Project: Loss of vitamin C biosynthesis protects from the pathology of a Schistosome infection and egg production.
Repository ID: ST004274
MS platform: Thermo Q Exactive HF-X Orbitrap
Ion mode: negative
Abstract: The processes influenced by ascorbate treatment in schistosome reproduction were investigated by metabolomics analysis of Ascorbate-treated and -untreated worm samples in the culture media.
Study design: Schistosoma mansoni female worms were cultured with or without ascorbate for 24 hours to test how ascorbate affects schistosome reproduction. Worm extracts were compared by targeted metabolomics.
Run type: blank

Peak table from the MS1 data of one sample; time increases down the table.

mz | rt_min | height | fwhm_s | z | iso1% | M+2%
168.836 | 10.67 | 3.1e5 | 13 | - | - | -
172.830 | 10.67 | 2.3e5 | 15 | - | - | -
114.936 | 10.67 | 1.1e5 | 6 | - | - | -
174.829 | 10.67 | 1.1e5 | 15 | - | - | -
209.934 | 10.67 | 1.0e5 | 10 | - | - | -
297.153 | 10.67 | 9.6e4 | 27 | - | - | -
77.040 | 10.67 | 9.5e4 | 10 | - | - | -
276.932 | 10.67 | 9.5e4 | 29 | - | - | -
96.970 | 10.69 | 1.3e6 | 13 | - | - | -
150.889 | 10.69 | 9.1e4 | 6 | - | - | -
344.958 | 10.69 | 8.3e4 | 16 | - | - | -
127.897 | 10.69 | 7.3e4 | 17 | - | - | -
210.932 | 10.70 | 3.5e5 | 15 | - | - | -
232.925 | 10.70 | 2.4e5 | 17 | - | - | -
286.912 | 10.70 | 1.1e5 | 13 | - | - | -
176.044 | 10.70 | 1.1e5 | 30 | - | - | -
235.954 | 10.70 | 9.1e4 | 14 | - | - | -
204.971 | 10.70 | 8.4e4 | 8 | - | - | -
283.257 | 10.70 | 8.0e4 | 9 | - | - | -
154.947 | 10.72 | 5.0e5 | 20 | - | - | -
232.979 | 10.72 | 2.8e5 | 16 | - | - | -
93.035 | 10.72 | 2.2e5 | 36 | - | - | -
258.921 | 10.72 | 2.2e5 | 69 | - | - | -
173.957 | 10.72 | 2.1e5 | 19 | - | - | -
99.009 | 10.72 | 1.4e5 | 30 | - | - | -
178.973 | 10.72 | 1.1e5 | 47 | - | - | -
328.984 | 10.72 | 7.9e4 | 20 | - | - | -
216.981 | 10.74 | 7.7e5 | 17 | 1 | 10 | -
236.065 | 10.74 | 1.0e5 | 17 | - | - | -
119.032 | 10.74 | 9.4e4 | 14 | - | - | -
422.132 | 10.74 | 8.5e4 | 15 | - | - | -
96.960 | 10.76 | 8.9e5 | 9 | - | - | -
77.040 | 10.76 | 1.1e5 | 20 | - | - | -
165.008 | 10.76 | 9.4e4 | 22 | - | - | -
154.966 | 10.76 | 9.3e4 | 19 | - | - | -
203.056 | 10.76 | 8.7e4 | 15 | - | - | -
140.986 | 10.76 | 7.8e4 | 24 | - | - | -
96.970 | 10.80 | 1.2e6 | 82 | - | - | -
165.058 | 10.80 | 3.9e5 | 3 | - | - | -
114.936 | 10.80 | 1.4e5 | 6 | - | - | -
165.012 | 10.80 | 7.2e4 | 16 | - | - | -
191.069 | 10.82 | 4.5e5 | 5 | - | - | -
121.039 | 10.82 | 1.1e5 | 15 | - | - | -
181.009 | 10.84 | 2.8e5 | 97 | - | - | -
165.016 | 10.84 | 2.7e5 | 13 | - | - | -
255.226 | 10.84 | 2.3e5 | 36 | - | - | -
147.030 | 10.84 | 2.2e5 | 10 | - | - | -
255.225 | 10.84 | 1.6e5 | 28 | - | - | -
283.353 | 10.84 | 8.9e4 | 123 | - | - | -
252.147 | 10.86 | 1.3e5 | 21 | - | - | -
255.159 | 10.86 | 1.2e5 | 54 | - | - | -
372.971 | 10.88 | 3.3e5 | 21 | - | - | -
162.982 | 10.88 | 2.6e5 | 286 | - | - | -
119.011 | 10.88 | 1.5e5 | 44 | - | - | -
191.000 | 10.88 | 9.9e4 | 15 | - | - | -
191.039 | 10.88 | 7.8e4 | 5 | - | - | -
142.996 | 10.90 | 1.8e5 | 104 | - | - | -
114.936 | 10.90 | 1.5e5 | 6 | - | - | -
225.421 | 10.90 | 1.2e5 | 25 | - | - | -
96.009 | 10.90 | 1.1e5 | 36 | - | - | -
187.098 | 10.92 | 1.2e5 | 74 | - | - | -
282.208 | 10.92 | 8.2e4 | 35 | - | - | -
202.026 | 10.92 | 7.6e4 | 25 | - | - | -
295.997 | 10.94 | 1.3e5 | 13 | - | - | -
332.961 | 10.94 | 8.8e4 | 21 | - | - | -
191.015 | 10.96 | 6.4e5 | 17 | - | - | -
191.013 | 10.96 | 2.9e5 | 12 | - | - | -
191.028 | 10.96 | 2.3e5 | 13 | - | - | -
295.993 | 10.96 | 1.0e5 | 15 | - | - | -
194.988 | 10.96 | 8.8e4 | 14 | - | - | -
129.019 | 10.97 | 6.1e5 | 25 | - | - | -
168.999 | 10.97 | 4.3e5 | 12 | - | - | -
147.030 | 10.97 | 3.8e5 | 15 | - | - | -
213.002 | 10.97 | 3.0e5 | 17 | - | - | -
295.004 | 10.97 | 2.1e5 | 15 | - | - | -
310.979 | 10.97 | 2.0e5 | 12 | - | - | -
255.309 | 10.97 | 1.8e5 | 62 | - | - | -
192.027 | 10.97 | 1.7e5 | 14 | - | - | -
310.966 | 10.97 | 1.5e5 | 15 | - | - | -
228.976 | 10.97 | 1.2e5 | 15 | - | - | -
405.029 | 10.97 | 1.1e5 | 8 | - | - | -
150.002 | 10.97 | 8.0e4 | 82 | - | - | -
85.029 | 10.99 | 5.1e5 | 17 | - | - | -
293.997 | 10.99 | 5.1e5 | 18 | - | - | -
273.010 | 10.99 | 4.6e5 | 14 | 1 | 13 | 19
114.936 | 10.99 | 1.8e5 | 9 | - | - | -
217.016 | 10.99 | 1.1e5 | 10 | - | - | -
306.961 | 10.99 | 1.1e5 | 18 | - | - | -
127.897 | 10.99 | 7.3e4 | 17 | - | - | -
240.970 | 10.99 | 7.1e4 | 23 | - | - | -
174.992 | 11.01 | 2.3e5 | 54 | - | - | -
171.066 | 11.01 | 1.2e5 | 65 | - | - | -
273.023 | 11.01 | 9.3e4 | 16 | - | - | -
296.990 | 11.01 | 8.2e4 | 17 | - | - | -
140.072 | 11.01 | 7.1e4 | 39 | - | - | -
191.025 | 11.03 | 5.8e5 | 18 | - | - | -
165.059 | 11.03 | 5.5e5 | 27 | - | - | -
192.026 | 11.03 | 1.7e5 | 14 | - | - | -
121.054 | 11.03 | 1.6e5 | 52 | - | - | -
191.029 | 11.03 | 1.3e5 | 13 | - | - | -
132.982 | 11.03 | 1.0e5 | 34 | - | - | -
371.974 | 11.03 | 9.1e4 | 22 | - | - | -
191.009 | 11.03 | 8.4e4 | 16 | - | - | -
101.024 | 11.05 | 1.3e6 | 28 | - | - | -
190.972 | 11.05 | 6.7e5 | 20 | - | - | -
114.980 | 11.05 | 1.2e5 | 28 | - | - | -
283.192 | 11.05 | 8.8e4 | 22 | - | - | -
194.027 | 11.05 | 8.3e4 | 17 | - | - | -
156.991 | 11.07 | 1.6e6 | 16 | - | - | -
164.981 | 11.07 | 5.1e5 | 14 | - | - | -
121.005 | 11.07 | 1.5e5 | 39 | - | - | -
121.026 | 11.07 | 1.1e5 | 30 | - | - | -
167.023 | 11.09 | 3.7e5 | 103 | - | - | -
165.015 | 11.09 | 3.6e5 | 10 | - | - | -
77.040 | 11.09 | 9.7e4 | 9 | - | - | -
131.082 | 11.11 | 6.6e5 | 21 | - | - | -
99.009 | 11.11 | 1.2e5 | 9 | - | - | -
119.032 | 11.11 | 1.0e5 | 17 | - | - | -
213.086 | 11.13 | 1.0e5 | 21 | - | - | -
189.041 | 11.13 | 7.5e4 | 10 | - | - | -
309.171 | 11.15 | 1.8e5 | 35 | - | - | -
237.125 | 11.15 | 1.5e5 | 31 | - | - | -
116.934 | 11.15 | 9.6e4 | 25 | - | - | -
155.037 | 11.15 | 9.0e4 | 35 | - | - | -
234.981 | 11.15 | 8.5e4 | 45 | - | - | -
327.181 | 11.17 | 1.3e5 | 39 | - | - | -
145.087 | 11.17 | 8.6e4 | 30 | - | - | -
255.229 | 11.19 | 2.9e5 | 15 | - | - | -
94.993 | 11.19 | 1.4e5 | 21 | - | - | -
173.009 | 11.21 | 7.9e5 | 23 | 1 | 8 | -
89.026 | 11.21 | 1.5e5 | 22 | - | - | -
238.109 | 11.21 | 1.2e5 | 31 | - | - | -
104.035 | 11.21 | 7.2e4 | 44 | - | - | -
162.893 | 11.23 | 3.9e5 | 10 | - | - | -
77.040 | 11.23 | 8.3e4 | 12 | - | - | -
238.870 | 11.24 | 6.2e5 | 10 | - | - | -
237.871 | 11.24 | 5.7e5 | 12 | - | - | -
234.872 | 11.24 | 5.4e5 | 9 | - | - | -
160.893 | 11.24 | 2.8e5 | 10 | - | - | -
164.895 | 11.24 | 1.8e5 | 9 | - | - | -
158.893 | 11.24 | 1.6e5 | 8 | - | - | -
316.847 | 11.24 | 1.2e5 | 9 | - | - | -
140.035 | 11.24 | 7.9e4 | 25 | - | - | -
312.850 | 11.24 | 7.5e4 | 13 | - | - | -
154.967 | 11.24 | 7.3e4 | 19 | - | - | -
283.354 | 11.24 | 7.1e4 | 29 | - | - | -
240.871 | 11.26 | 9.2e5 | 9 | - | - | -
236.870 | 11.26 | 4.0e5 | 9 | - | - | -
242.873 | 11.26 | 3.7e5 | 9 | - | - | -
239.872 | 11.26 | 3.6e5 | 9 | - | - | -
159.894 | 11.26 | 2.7e5 | 12 | - | - | -
156.895 | 11.26 | 2.6e5 | 10 | - | - | -
161.894 | 11.26 | 1.7e5 | 9 | - | - | -
255.241 | 11.26 | 1.3e5 | 31 | - | - | -
209.934 | 11.26 | 1.0e5 | 30 | - | - | -
315.848 | 11.26 | 8.0e4 | 10 | - | - | -
165.022 | 11.28 | 3.7e5 | 7 | - | - | -
165.023 | 11.28 | 3.5e5 | 35 | - | - | -
318.848 | 11.28 | 1.0e5 | 12 | - | - | -
165.058 | 11.32 | 5.1e5 | 28 | - | - | -
165.015 | 11.32 | 3.4e5 | 15 | - | - | -
93.035 | 11.32 | 1.8e5 | 47 | - | - | -
475.168 | 11.32 | 1.6e5 | 12 | - | - | -
165.032 | 11.32 | 1.1e5 | 20 | - | - | -
101.024 | 11.34 | 1.2e6 | 15 | - | - | -
122.033 | 11.34 | 7.8e5 | 239 | - | - | -
175.025 | 11.34 | 1.0e5 | 12 | - | - | -
283.177 | 11.34 | 7.9e4 | 29 | - | - | -
246.981 | 11.36 | 1.9e5 | 60 | - | - | -
220.945 | 11.36 | 1.6e5 | 62 | - | - | -
158.970 | 11.38 | 1.9e5 | 44 | - | - | -
94.993 | 11.38 | 1.3e5 | 15 | - | - | -
283.257 | 11.38 | 1.2e5 | 31 | - | - | -
194.910 | 11.38 | 8.5e4 | 12 | - | - | -
165.007 | 11.38 | 8.5e4 | 16 | - | - | -
255.310 | 11.40 | 1.2e5 | 23 | - | - | -
204.971 | 11.40 | 1.1e5 | 67 | - | - | -
77.040 | 11.42 | 1.2e5 | 13 | - | - | -
165.036 | 11.42 | 7.7e4 | 46 | - | - | -
340.924 | 11.44 | 1.1e5 | 84 | - | - | -
196.065 | 11.44 | 7.8e4 | 36 | - | - | -
255.225 | 11.46 | 1.4e5 | 44 | - | - | -
99.009 | 11.48 | 1.5e5 | 23 | - | - | -
72.009 | 11.48 | 7.5e4 | 75 | - | - | -
165.030 | 11.50 | 8.0e4 | 22 | - | - | -
172.830 | 11.52 | 2.5e5 | 31 | - | - | -
165.026 | 11.52 | 1.2e5 | 8 | - | - | -
174.829 | 11.52 | 1.0e5 | 13 | - | - | -
164.979 | 11.53 | 5.3e5 | 22 | - | - | -
119.010 | 11.53 | 1.7e5 | 38 | - | - | -
179.056 | 11.53 | 1.4e5 | 58 | - | - | -
132.030 | 11.53 | 7.1e4 | 145 | - | - | -
237.092 | 11.55 | 1.3e6 | 5 | - | - | -
166.054 | 11.55 | 7.8e5 | 138 | - | - | -
136.892 | 11.55 | 7.1e5 | 30 | - | - | -
145.062 | 11.55 | 1.7e5 | 6 | - | - | -
119.032 | 11.55 | 1.1e5 | 28 | - | - | -
270.003 | 11.55 | 9.9e4 | 72 | - | - | -
77.040 | 11.55 | 9.9e4 | 8 | - | - | -
160.949 | 11.55 | 7.8e4 | 12 | - | - | -
